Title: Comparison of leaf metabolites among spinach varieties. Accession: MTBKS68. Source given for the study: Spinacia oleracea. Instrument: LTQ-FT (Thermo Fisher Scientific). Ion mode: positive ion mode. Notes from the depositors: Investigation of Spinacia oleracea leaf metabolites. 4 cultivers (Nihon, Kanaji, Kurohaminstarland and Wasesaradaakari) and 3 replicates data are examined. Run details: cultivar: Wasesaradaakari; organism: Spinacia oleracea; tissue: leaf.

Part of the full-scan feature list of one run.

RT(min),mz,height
38.71,757.586,5.1e3
38.71,782.532,4.8e3
38.75,377.041,3.9e4
38.75,236.184,3.6e4
38.75,253.086,2.6e4
38.75,541.281,1.8e4
38.75,810.433,1.1e4
38.78,382.029,9.8e3
38.78,818.411,8.0e3
38.78,758.529,6.8e3
38.78,810.789,4.4e3
38.78,236.178,4.2e3
38.81,249.206,1.3e4
38.81,818.517,8.8e3
38.84,737.494,2.2e4
38.84,742.539,6.3e3
38.91,469.353,4.3e4
38.91,834.540,1.7e4
38.91,898.498,1.3e4
38.91,397.754,8.7e3
38.91,235.183,4.7e3
38.94,1103.701,7.7e3
38.94,391.284,6.1e3
38.94,810.448,4.2e3
38.97,741.525,1.3e4
38.97,758.575,5.6e3
38.97,860.537,3.8e3
39.00,377.041,3.7e4
39.00,916.608,8.5e3
39.00,553.261,8.0e3
39.03,610.268,6.1e3
39.03,810.950,5.5e3
39.03,623.277,5.3e3
39.03,378.284,4.8e3
39.07,188.019,6.9e3
39.10,1118.655,5.2e3
39.10,380.039,4.0e3
39.13,859.533,1.1e4
39.13,359.076,7.3e3
39.16,266.232,2.7e4
